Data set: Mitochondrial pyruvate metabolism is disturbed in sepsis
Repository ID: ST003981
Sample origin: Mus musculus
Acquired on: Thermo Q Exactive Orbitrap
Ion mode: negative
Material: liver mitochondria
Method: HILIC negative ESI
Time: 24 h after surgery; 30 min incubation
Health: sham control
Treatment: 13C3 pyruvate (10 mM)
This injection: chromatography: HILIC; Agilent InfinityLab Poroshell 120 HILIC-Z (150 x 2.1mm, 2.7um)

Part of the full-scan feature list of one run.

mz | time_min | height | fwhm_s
262.970 | 8.59 | 6.3e5 | 31
89.926 | 8.59 | 6.0e5 | 153
139.038 | 8.59 | 5.0e5 | 40
155.002 | 8.60 | 1.2e7 | 15
101.024 | 8.60 | 7.4e6 | 68
75.009 | 8.60 | 7.4e6 | 32
117.929 | 8.60 | 4.4e6 | 68
231.098 | 8.60 | 2.5e6 | 18
318.972 | 8.60 | 1.9e6 | 121
99.009 | 8.60 | 1.7e6 | 175
218.980 | 8.60 | 1.2e6 | 33
118.927 | 8.60 | 1.2e6 | 63
213.926 | 8.60 | 8.0e5 | 103
221.955 | 8.60 | 7.1e5 | 112
100.040 | 8.60 | 4.7e5 | 208
233.994 | 8.60 | 4.6e5 | 27
113.024 | 8.61 | 2.5e6 | 99
114.934 | 8.61 | 2.1e6 | 75
174.113 | 8.61 | 1.7e6 | 171
157.012 | 8.61 | 1.0e6 | 27
190.949 | 8.61 | 9.3e5 | 24
270.941 | 8.61 | 7.7e5 | 149
220.976 | 8.61 | 5.1e5 | 32
182.076 | 8.62 | 2.4e6 | 10
219.978 | 8.62 | 1.0e6 | 68
237.949 | 8.62 | 7.8e5 | 50
164.066 | 8.62 | 5.5e5 | 10
237.971 | 8.63 | 7.3e5 | 157
308.097 | 8.63 | 5.9e5 | 6
265.118 | 8.66 | 8.6e5 | 8
78.959 | 8.67 | 8.2e6 | 7
560.140 | 8.67 | 1.0e6 | 5
279.565 | 8.67 | 6.6e5 | 5
396.113 | 8.68 | 4.5e5 | 5
213.908 | 8.69 | 9.4e6 | 8
178.972 | 8.69 | 8.8e6 | 7
377.912 | 8.69 | 5.2e5 | 15
96.971 | 8.70 | 4.5e5 | 3
295.910 | 8.71 | 2.6e6 | 14
260.975 | 8.71 | 1.3e6 | 13
355.930 | 8.71 | 1.0e6 | 14
220.082 | 8.71 | 6.9e5 | 6
222.998 | 8.72 | 1.3e6 | 10
161.913 | 8.72 | 1.1e6 | 20
206.967 | 8.72 | 1.1e6 | 10
181.947 | 8.72 | 7.1e5 | 10
216.853 | 8.72 | 5.5e5 | 16
117.929 | 8.73 | 4.2e6 | 8
273.928 | 8.73 | 1.4e6 | 11
376.134 | 8.73 | 1.2e6 | 6
134.895 | 8.73 | 1.2e6 | 12
238.980 | 8.73 | 5.6e5 | 14
421.064 | 8.73 | 5.0e5 | 6
185.887 | 8.74 | 1.5e6 | 9
254.958 | 8.74 | 1.2e6 | 10
156.991 | 8.74 | 1.1e6 | 147
298.930 | 8.74 | 5.2e5 | 7
213.908 | 8.75 | 1.2e7 | 7
178.972 | 8.75 | 1.1e7 | 7
212.910 | 8.75 | 7.7e6 | 9
216.928 | 8.75 | 6.0e6 | 7
176.936 | 8.75 | 5.9e6 | 6
311.884 | 8.75 | 2.7e6 | 7
186.884 | 8.75 | 2.6e6 | 10
280.167 | 8.75 | 2.4e6 | 12
294.912 | 8.75 | 1.6e6 | 10
196.894 | 8.75 | 1.5e6 | 5
314.904 | 8.75 | 1.4e6 | 6
198.917 | 8.75 | 1.3e6 | 7
98.974 | 8.75 | 8.6e5 | 9
333.865 | 8.75 | 8.0e5 | 7
187.882 | 8.75 | 6.9e5 | 9
296.907 | 8.75 | 6.8e5 | 10
201.017 | 8.75 | 6.6e5 | 9
250.865 | 8.75 | 6.4e5 | 6
296.162 | 8.75 | 5.7e5 | 12
412.881 | 8.75 | 5.7e5 | 5
336.885 | 8.75 | 4.6e5 | 6
194.946 | 8.76 | 1.1e7 | 6
174.947 | 8.76 | 3.8e6 | 9
207.050 | 8.76 | 2.2e6 | 5
439.085 | 8.76 | 1.3e6 | 7
310.886 | 8.76 | 1.1e6 | 6
292.922 | 8.76 | 8.8e5 | 5
168.920 | 8.76 | 6.8e5 | 10
349.839 | 8.76 | 5.4e5 | 5
159.965 | 8.76 | 4.9e5 | 7
251.863 | 8.76 | 4.8e5 | 6
312.881 | 8.76 | 4.7e5 | 6
209.066 | 8.77 | 9.9e5 | 6
298.176 | 8.77 | 5.0e5 | 12
272.930 | 8.77 | 4.9e5 | 9
191.019 | 8.78 | 1.2e6 | 17
96.971 | 8.78 | 7.0e5 | 8
175.063 | 8.80 | 1.1e6 | 5
152.996 | 8.81 | 4.1e6 | 5
164.957 | 8.81 | 5.4e5 | 12
173.056 | 8.81 | 5.0e5 | 6
146.046 | 8.82 | 2.0e6 | 97
124.991 | 8.82 | 1.5e6 | 5
148.052 | 8.82 | 5.9e5 | 6
149.045 | 8.82 | 5.5e5 | 14
141.019 | 8.82 | 4.7e5 | 6
318.227 | 8.83 | 4.5e6 | 62
304.211 | 8.83 | 1.1e6 | 5
294.182 | 8.84 | 8.6e5 | 6
321.229 | 8.84 | 7.3e5 | 9
210.931 | 8.85 | 2.6e6 | 6
132.946 | 8.85 | 2.1e6 | 6
189.863 | 8.85 | 1.5e6 | 18
154.928 | 8.85 | 1.2e6 | 15
298.141 | 8.85 | 9.7e5 | 8
189.881 | 8.85 | 7.0e5 | 6
270.138 | 8.85 | 6.9e5 | 4
212.926 | 8.85 | 6.8e5 | 7
332.138 | 8.85 | 5.9e5 | 6
310.105 | 8.85 | 5.0e5 | 9
72.943 | 8.85 | 4.8e5 | 5
191.861 | 8.85 | 4.6e5 | 18
92.034 | 8.86 | 1.2e7 | 2
134.895 | 8.86 | 1.8e6 | 6
187.884 | 8.86 | 1.1e6 | 5
188.866 | 8.86 | 6.3e5 | 15
134.943 | 8.86 | 6.1e5 | 6
232.087 | 8.86 | 5.8e5 | 6
70.946 | 8.86 | 5.0e5 | 5
272.154 | 8.86 | 4.7e5 | 5
211.929 | 8.87 | 3.8e6 | 7
229.082 | 8.87 | 1.4e6 | 13
194.095 | 8.87 | 1.3e6 | 9
116.972 | 8.87 | 1.3e6 | 7
130.957 | 8.87 | 6.6e5 | 8
293.931 | 8.87 | 6.6e5 | 7
212.928 | 8.87 | 4.7e5 | 5
377.084 | 8.89 | 1.1e6 | 7
72.993 | 8.90 | 1.8e6 | 66
210.090 | 8.90 | 8.4e5 | 9
136.892 | 8.90 | 5.2e5 | 6
149.993 | 8.92 | 8.6e5 | 17
130.014 | 8.92 | 7.3e5 | 15
184.928 | 8.94 | 5.5e5 | 13
187.072 | 8.95 | 9.8e5 | 14
227.139 | 8.96 | 5.6e6 | 31
368.151 | 8.96 | 5.5e5 | 48
245.930 | 8.96 | 5.2e5 | 10
180.952 | 8.96 | 5.1e5 | 12
207.975 | 8.97 | 3.9e6 | 14
139.007 | 8.97 | 6.8e5 | 12
290.975 | 8.97 | 5.1e5 | 14
289.977 | 8.97 | 4.6e5 | 15
211.993 | 8.98 | 3.9e6 | 13
190.011 | 8.99 | 3.2e6 | 11
204.048 | 8.99 | 1.2e6 | 11
240.995 | 8.99 | 8.6e5 | 10
241.993 | 8.99 | 6.7e5 | 10
160.022 | 8.99 | 4.9e5 | 15
234.045 | 8.99 | 4.8e5 | 14
207.058 | 9.00 | 6.5e6 | 10
208.973 | 9.00 | 3.2e6 | 13
188.022 | 9.00 | 2.0e6 | 13
202.032 | 9.00 | 1.9e6 | 15
209.970 | 9.00 | 1.4e6 | 14
94.039 | 9.00 | 9.4e5 | 13
434.149 | 9.00 | 8.2e5 | 13
116.035 | 9.00 | 7.4e5 | 70
228.143 | 9.00 | 6.6e5 | 30
384.268 | 9.00 | 6.4e5 | 9
237.924 | 9.00 | 6.0e5 | 13
250.023 | 9.00 | 5.7e5 | 16
89.024 | 9.01 | 1.4e7 | 25
218.063 | 9.01 | 1.5e6 | 16
243.098 | 9.01 | 1.1e6 | 23
174.037 | 9.02 | 1.0e7 | 14
177.012 | 9.02 | 1.3e6 | 14
137.068 | 9.02 | 4.7e5 | 12
185.076 | 9.02 | 4.6e5 | 8
138.074 | 9.03 | 2.1e6 | 13
138.077 | 9.03 | 6.7e5 | 12
221.083 | 9.03 | 5.7e5 | 14
256.040 | 9.04 | 7.1e5 | 16
203.082 | 9.05 | 2.8e6 | 16
171.027 | 9.05 | 1.1e6 | 27
190.032 | 9.05 | 7.4e5 | 14
144.045 | 9.05 | 4.8e5 | 24
128.035 | 9.06 | 1.2e7 | 13
235.973 | 9.10 | 1.3e7 | 3
245.113 | 9.12 | 4.3e6 | 18
115.921 | 9.14 | 1.5e7 | 28
101.024 | 9.14 | 9.0e6 | 27
105.046 | 9.15 | 4.9e5 | 3
235.973 | 9.18 | 1.3e7 | 5
286.089 | 9.18 | 1.4e6 | 14
236.970 | 9.19 | 7.8e6 | 35
346.294 | 9.19 | 5.8e5 | 47
345.274 | 9.20 | 5.9e5 | 65
264.108 | 9.21 | 1.1e7 | 16
99.009 | 9.21 | 1.7e6 | 6
206.967 | 9.21 | 6.0e5 | 55
155.002 | 9.24 | 1.1e7 | 7
229.011 | 9.24 | 5.5e6 | 18
